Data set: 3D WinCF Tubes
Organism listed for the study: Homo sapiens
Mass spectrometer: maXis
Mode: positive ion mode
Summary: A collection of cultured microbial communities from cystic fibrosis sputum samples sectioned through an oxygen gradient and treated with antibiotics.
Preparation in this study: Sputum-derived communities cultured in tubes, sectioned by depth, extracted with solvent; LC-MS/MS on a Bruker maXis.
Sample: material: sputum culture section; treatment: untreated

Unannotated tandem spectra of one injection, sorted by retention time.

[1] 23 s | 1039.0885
101.0551=17
112.8890=15
118.0815=100
119.0873=7
120.0867=8
190.0073=9
214.0252=7
401.9717=8
552.1946=7
568.1627=14
760.7384=8
922.0013=5

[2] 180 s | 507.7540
110.0654=24
116.0657=33
121.0603=16
127.0811=16
143.0791=15
173.0920=38
178.0578=20
183.1442=15
195.0851=23
198.1303=14
286.1399=100
308.1440=16
351.6957=15
353.2166=20
365.1564=21
370.1310=14
383.1891=48
438.2322=15

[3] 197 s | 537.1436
124.0357=9
130.0947=9
186.1238=9
205.0167=32
223.0255=100
224.0265=9
241.0367=90
242.0441=12
246.0374=9
247.0956=9
251.1370=10
254.1131=13
259.0474=13
351.1632=9
366.1876=8
371.0817=35
372.0706=15
433.7018=9

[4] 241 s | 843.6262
130.0627=18
136.0608=16
143.1161=21
169.0961=14
216.1447=15
233.1122=15
344.1944=18
414.2599=15
474.4489=22
550.6837=14
604.9948=14
635.3182=14
636.7219=14
653.9616=17
713.7225=15
833.7644=17
841.9927=18
843.6302=100

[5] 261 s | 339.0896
83.8686=20
118.9738=17
119.0758=17
147.9800=33
148.9850=19
159.0143=21
163.0047=25
179.0006=16
180.9661=17
182.1474=16
184.0023=19
189.0173=100
202.1046=17
207.0316=87
225.0393=48
226.0461=19
280.0724=17
285.0948=16

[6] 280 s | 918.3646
176.0607=71
199.1081=63
218.1221=57
256.8135=67
263.1048=54
279.1320=57
372.1723=67
391.2203=62
414.1915=63
417.2150=67
444.2216=79
582.4969=93
586.0622=74
599.3027=57
644.3392=83
796.1045=60
800.2322=100
806.0573=60

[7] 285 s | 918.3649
112.8912=100
167.0679=60
168.0432=81
187.1013=88
226.1597=60
239.1115=63
245.0467=63
261.1643=66
300.1582=69
331.1577=66
335.0910=71
342.2354=62
550.1758=81
631.8112=81
636.9632=74
662.2028=69
767.9055=78
816.8502=63

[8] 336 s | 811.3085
169.1042=7
195.0396=9
225.0108=9
234.9007=8
313.9799=7
409.1639=8
425.1355=100
426.1396=30
427.1413=22
456.2389=8
482.1534=10
497.3433=7
525.3544=8
530.7491=7
566.8439=8
598.9920=7
619.2436=7
684.9493=7

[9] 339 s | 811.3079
143.0614=3
168.0404=3
175.1491=2
184.0653=5
270.8807=2
309.7701=3
417.6613=3
418.9786=2
425.1363=100
425.2246=3
426.1385=29
426.1971=4
427.1386=18
503.0730=2
511.0900=2
598.1347=2
764.9825=2
768.4777=2

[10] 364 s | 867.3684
186.0473=4
189.1075=5
228.1309=5
231.1553=5
251.1706=5
260.9517=5
410.8194=5
420.8315=5
437.1961=7
438.1930=7
453.1685=100
453.4350=4
454.1683=18
455.1693=18
539.1380=6
599.1749=5
660.1721=5
768.0195=5

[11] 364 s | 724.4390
227.1111=12
242.1845=12
308.9760=9
310.2842=8
313.3170=9
366.2093=9
437.1917=100
438.1963=28
439.2013=20
441.1048=9
446.9439=10
477.9967=9
511.0894=8
512.0740=8
512.9561=9
518.8890=9
586.5663=10
666.4796=13

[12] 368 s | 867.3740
437.1967=3
438.1919=2
453.1673=100
454.1706=36
455.1681=13

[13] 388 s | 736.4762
135.0591=11
164.9192=11
184.0683=29
322.2709=13
391.9679=12
433.0106=12
437.1907=100
437.2629=11
438.1944=26
439.1983=20
467.2546=11
531.1288=13
560.0911=14
598.0821=11
608.9968=11
613.3656=12
614.4886=11
696.4526=11

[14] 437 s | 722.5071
86.0879=14
135.1169=18
146.9753=16
184.0704=100
219.1274=18
247.2094=16
248.2185=16
264.2639=14
335.2657=19
361.2928=17
362.2780=15
427.2534=15
542.4852=18
577.5236=16
578.5338=23
579.5214=21
666.4946=16
668.2012=16

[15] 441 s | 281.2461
105.0605=11
109.0954=15
121.0223=34
136.9263=15
147.1058=12
149.0191=100
150.0237=31
154.9391=24
161.9610=15
169.8909=13
172.0926=12
172.9552=11
190.9908=11
200.1137=11
213.1076=11
215.9960=13
218.1282=15
266.9920=12

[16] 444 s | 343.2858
82.0579=14
93.0614=10
105.0665=11
109.0651=12
111.0401=11
124.9917=11
141.0617=11
147.1081=11
159.0094=11
184.0684=28
190.9658=12
202.9751=12
210.0423=10
235.9649=10
252.2623=11
264.2656=100
265.2741=15
283.1382=11

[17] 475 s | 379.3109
64.0580=4
134.9991=8
140.9627=6
157.0303=4
164.9983=6
165.9675=5
182.0802=18
183.0825=5
184.0656=5
195.0856=6
209.1058=4
238.1044=5
252.1552=4
320.8005=4
324.3099=5
336.1764=5
371.9003=4
379.3114=100

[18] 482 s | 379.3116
81.0595=7
89.0569=9
93.0537=8
108.9841=7
148.9631=6
151.0888=8
169.0779=7
177.1198=7
180.0633=6
182.0811=12
183.0876=5
184.0760=5
195.0827=6
250.7394=8
258.0379=6
333.2244=8
377.2743=7
379.3101=100

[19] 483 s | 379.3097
112.9607=17
114.0642=15
125.0715=16
134.9942=13
152.9269=21
154.9345=12
166.0568=15
182.0802=39
184.0730=14
184.1002=14
194.1018=18
217.0719=13
227.1322=14
239.7939=14
251.2211=17
266.1734=18
340.2188=16
379.3094=100

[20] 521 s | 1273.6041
184.0679=10
411.1902=10
578.9796=10
581.2444=29
582.2271=10
596.7203=9
619.5335=12
630.4416=10
633.5131=11
636.5154=8
637.3024=100
638.2995=44
753.6049=11
761.5877=9
776.4991=9
782.5988=10
803.0955=10
931.5311=11

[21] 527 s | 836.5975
184.0701=100
185.0747=13
186.0886=7
204.0842=7
341.3066=9
419.3253=8
575.5018=16
576.5081=7
577.5175=19
636.5873=9
678.4781=11
718.3246=7
776.4441=8
779.6086=9
780.5536=9
829.6208=7
832.6712=7
834.5846=10

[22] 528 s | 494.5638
93.0633=14
94.0709=11
105.0664=16
121.0930=12
150.1203=13
184.0707=18
190.0082=10
195.0919=10
256.2878=14
258.2775=12
296.3335=14
309.1196=13
310.3021=11
333.1357=10
341.9629=14
477.8190=11
479.3976=10
494.5619=100

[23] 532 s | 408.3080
86.0933=24
98.9750=23
108.0391=23
121.0976=24
124.9939=41
141.0240=24
174.0881=21
182.0823=22
184.0711=100
185.0773=38
195.0922=21
250.1723=34
252.1078=21
252.2909=21
264.2657=55
265.2719=23
292.0889=21
406.3402=23

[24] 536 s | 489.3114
86.0914=5
98.9847=5
110.8745=5
120.0081=5
136.1190=5
137.0437=5
148.0303=4
166.0593=5
184.0652=4
206.1849=5
251.0478=5
311.2199=5
313.2854=4
348.1031=5
372.3212=5
423.2983=6
474.4656=5
489.3107=100

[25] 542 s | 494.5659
145.0444=6
151.0109=6
156.9358=6
179.1633=7
184.0738=7
188.0353=7
219.1011=6
224.1855=6
232.8517=7
256.1866=6
275.2303=7
307.2080=7
322.0516=8
339.2928=6
416.5133=6
432.3452=8
454.2949=11
494.5657=100

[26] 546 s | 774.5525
86.0915=7
102.0641=6
121.0951=5
146.9771=6
184.0704=100
185.0703=13
227.0453=5
311.2200=7
313.2723=9
326.1698=5
340.2959=6
341.3064=9
589.5195=5
615.4849=5
617.5195=6
633.5057=11
633.5766=5
634.5109=8

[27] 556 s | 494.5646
97.0932=5
126.8633=6
132.0907=6
139.9660=5
157.0875=5
212.0437=6
230.1143=5
238.9762=6
242.2442=14
256.2635=8
270.2792=7
311.2942=6
352.1955=5
450.4313=6
461.3519=7
491.4029=5
492.4129=5
494.5645=100

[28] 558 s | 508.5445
86.0972=6
130.1150=7
132.0999=7
135.0776=6
162.1229=7
178.0818=6
184.0725=7
214.2233=6
256.2623=21
284.2914=8
311.1610=6
357.2762=6
377.1861=6
381.2973=6
391.4052=7
505.3249=6
506.3425=6
508.5433=100

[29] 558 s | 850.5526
111.0820=17
146.9797=19
184.0712=100
186.0722=26
219.1686=16
260.2111=15
283.9998=20
310.3025=15
313.2707=25
494.2577=15
575.5012=15
645.6266=15
661.6021=17
662.6223=24
707.4756=15
760.5779=34
782.5662=34
783.5646=29

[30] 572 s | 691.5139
111.0735=11
115.0729=11
123.1118=13
137.1206=11
184.0692=100
187.0712=11
304.1454=10
353.2430=17
409.2540=15
411.3747=11
549.4932=29
550.5073=17
551.5002=15
687.4576=14
688.4840=13
689.4945=17
689.6014=13
691.5143=56

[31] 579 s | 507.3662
98.1067=18
114.0857=18
133.0911=18
140.0602=16
176.0028=18
184.0737=18
193.0733=20
196.2044=18
223.2220=16
251.1177=17
256.2564=17
274.0705=17
284.2894=30
354.3740=18
378.2679=17
381.3206=17
463.3417=22
507.3677=100

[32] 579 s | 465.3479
124.0844=15
155.9312=12
160.9707=13
170.9938=13
182.0820=14
193.0843=16
225.1328=12
285.2631=12
290.2538=11
342.1951=12
368.3574=12
377.1707=12
377.2956=100
378.3005=39
405.2907=66
406.2906=20
406.4511=12
423.3030=47

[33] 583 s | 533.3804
118.0800=11
170.9364=11
193.1062=13
195.0883=14
195.1752=14
196.1707=12
228.1341=13
229.1411=20
232.9726=14
279.2613=11
282.2766=25
376.2828=11
405.2985=12
494.5312=12
530.3725=12
531.3610=13
531.4052=15
533.3779=100

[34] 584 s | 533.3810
89.0570=10
131.0781=10
195.0976=26
201.1497=10
277.1592=13
289.1674=10
321.1884=13
345.2722=11
377.3017=18
405.1851=13
410.8281=15
421.2279=12
484.9152=12
489.3640=11
494.5226=12
530.4163=12
530.5330=11
533.3766=100

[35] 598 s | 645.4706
87.0367=19
117.0819=15
129.9606=16
155.1797=15
188.0839=18
207.1281=14
210.0940=16
214.1211=15
227.1203=17
282.2756=14
333.1968=33
334.2069=13
339.2809=14
499.4367=14
536.3588=16
643.4591=16
643.5354=14
645.4735=100

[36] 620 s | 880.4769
184.0646=19
251.0634=18
259.1820=18
260.2552=15
268.9982=18
283.0205=17
303.9771=23
305.9777=100
307.9808=22
395.9953=15
439.2904=15
499.3339=15
536.5075=14
577.5104=15
726.5664=14
760.4740=16
808.5630=16
880.4731=24

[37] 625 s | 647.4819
166.0849=14
184.0727=37
209.1843=13
227.1201=12
291.1919=14
335.2143=24
336.2224=13
337.2661=12
391.2364=20
392.2419=12
502.4661=13
507.5005=13
521.5776=13
582.4524=12
644.5131=12
645.3726=15
645.4682=24
647.4847=100

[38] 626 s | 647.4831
83.0783=9
93.0689=9
135.1119=10
146.1017=11
175.0673=9
184.0727=20
191.1413=9
221.1886=9
291.1850=10
335.2156=30
336.2264=9
391.2470=19
392.2462=10
437.9499=11
577.1345=9
645.4705=24
645.5441=9
647.4866=100

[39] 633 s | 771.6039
113.1212=11
161.0712=10
164.0035=16
184.0686=100
324.1588=11
599.4998=14
624.3868=12
627.5371=29
628.5327=21
629.5400=18
756.6419=11
757.5475=13
758.5649=21
767.5469=12
768.5433=10
768.6136=15
769.5801=11
771.6077=61

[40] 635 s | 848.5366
146.9786=16
184.0697=40
280.1522=18
523.4777=16
577.5114=16
597.4878=48
600.5114=15
652.9807=15
662.6063=16
721.4659=23
722.4732=21
723.4811=36
780.5474=100
781.5540=23
782.5648=48
783.5649=24
789.5168=19
845.5898=15

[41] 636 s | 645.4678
91.0508=10
95.0781=9
193.1252=10
229.1949=10
245.1269=12
264.2662=12
281.2642=10
314.2839=13
333.2029=12
336.2191=11
363.2117=10
389.2364=16
508.3964=14
642.6416=11
643.4346=9
643.5258=12
643.6079=10
645.4678=100

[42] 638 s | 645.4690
141.1678=6
145.0608=7
149.1303=6
169.1605=6
184.0787=6
204.1235=6
294.2155=8
313.2720=19
333.2031=8
334.2041=12
335.2166=7
351.2539=6
389.2204=7
392.2489=7
409.2617=8
631.5152=6
643.5220=9
645.4670=100

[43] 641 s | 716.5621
99.0773=17
166.1663=17
184.0704=66
252.2606=21
264.2650=100
265.2647=19
283.2772=19
506.4877=26
518.4858=56
519.4931=23
521.5032=19
536.5036=39
537.5046=24
575.4984=22
577.5188=59
578.5240=42
645.4650=18
698.5612=15

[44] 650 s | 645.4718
89.0515=23
105.0686=16
149.1236=15
177.1282=17
247.0237=18
269.0423=21
277.2137=16
333.2039=44
335.2156=28
336.2166=15
389.2769=17
565.4247=16
587.5458=15
642.4691=15
643.4540=17
643.5285=24
643.5982=26
645.4694=100

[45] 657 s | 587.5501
135.1148=13
187.0908=17
233.2221=12
243.1743=13
270.1132=12
283.2593=11
285.2468=12
292.9597=11
328.9377=12
396.9669=13
465.4181=12
500.7275=12
505.3688=14
545.3569=12
552.2537=11
584.4620=14
584.6202=19
587.5524=100

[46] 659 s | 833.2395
171.1056=13
184.0696=18
221.0815=14
222.0826=13
225.0393=35
239.0888=26
240.0878=23
281.0514=24
295.1018=15
299.0594=36
355.0709=100
356.0706=41
357.0643=32
359.0283=13
417.0332=18
429.0878=17
503.1077=12
535.4259=12

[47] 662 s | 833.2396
167.0524=27
184.0691=33
221.0843=22
226.0452=23
239.0959=50
241.0981=37
281.0521=35
299.0597=90
300.0581=23
355.0692=100
356.0707=37
357.0667=20
358.0730=19
359.0258=18
415.0348=20
429.0895=18
431.0817=19
771.6053=20

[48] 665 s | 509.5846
97.0951=26
101.0704=17
102.0829=17
133.0794=29
172.0219=18
175.0255=18
183.9143=18
239.0927=17
240.2838=18
241.2646=20
250.2549=26
256.2974=20
257.2976=18
279.9991=21
283.2665=16
287.1729=16
386.3401=19
509.5792=100

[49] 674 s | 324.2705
69.9688=14
90.9750=16
99.0076=23
100.0197=13
112.0145=12
113.0198=12
117.0624=11
141.0354=12
155.0755=13
158.0679=10
177.0958=10
182.0961=19
188.0782=12
197.1098=10
202.1005=15
213.1475=11
265.2594=14
324.2715=100

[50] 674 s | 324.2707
79.1009=9
99.0045=17
100.0136=8
112.0162=18
113.0249=16
126.0327=7
140.0529=8
156.0824=7
158.0656=8
164.0800=10
182.0991=8
207.1424=7
209.1701=8
224.1403=8
226.1268=9
244.1479=9
256.1414=8
324.2711=100

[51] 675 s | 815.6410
115.0729=13
137.1299=13
146.9793=14
154.0772=13
184.0694=100
185.0766=23
218.9182=13
264.2650=13
335.2216=14
501.3221=13
616.6066=13
617.6355=14
739.3975=14
760.4815=21
811.4551=15
812.5718=28
813.6172=26
815.6313=31

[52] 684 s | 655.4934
93.0713=9
99.0365=10
121.0956=10
147.1206=12
162.1055=10
254.0501=8
293.2117=8
319.2080=8
342.3135=9
373.2417=19
415.2450=9
429.2060=9
521.0264=8
592.2590=8
595.5435=9
611.5515=8
636.9547=9
655.4923=100

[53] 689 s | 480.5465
87.9699=13
109.0958=9
112.1084=14
140.9053=8
158.9684=12
176.0679=10
224.8783=8
228.0102=14
228.2294=8
248.0013=12
256.2660=18
256.3007=17
334.0568=9
390.3737=9
415.2462=8
417.4324=10
478.5291=12
480.5447=100

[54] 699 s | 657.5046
124.0798=14
147.0068=14
162.9870=13
165.0900=12
190.1041=13
220.7427=11
239.1420=13
319.2267=16
323.0327=12
330.1637=13
333.1903=11
339.2848=12
375.2463=14
518.3691=13
532.4392=14
588.5253=12
655.4860=15
657.5040=100

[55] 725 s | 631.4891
147.0133=14
162.8238=13
163.1411=19
187.1465=15
202.1451=16
311.0821=15
316.9683=15
319.2216=19
319.3084=17
320.2007=12
341.2156=11
341.3662=17
353.9529=15
377.2611=12
534.4936=13
548.9936=15
616.5760=13
631.4897=100

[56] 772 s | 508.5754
104.0015=9
118.0801=8
139.0714=7
172.0359=6
176.0585=7
240.0161=7
254.2777=8
256.2614=11
257.2607=7
263.8214=8
265.9859=6
267.2680=6
270.3173=8
284.2900=6
369.8024=7
389.8376=7
506.5559=7
508.5761=100

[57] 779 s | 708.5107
101.0545=6
172.9880=6
184.0734=9
327.2337=6
436.4585=6
439.2118=8
440.2086=9
495.2689=24
496.2713=12
551.3256=50
552.3356=16
553.3366=17
607.3907=100
608.3920=19
609.3923=7
663.4530=59
664.4526=16
665.4535=7

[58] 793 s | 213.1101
104.0498=16
107.0521=13
112.0182=12
115.0365=15
131.0562=26
145.0710=22
146.0783=27
156.0723=12
157.0722=12
158.0769=13
170.0718=15
172.0869=14
173.0894=62
173.1255=13
174.0966=19
197.0843=12
197.1099=14
213.1116=100
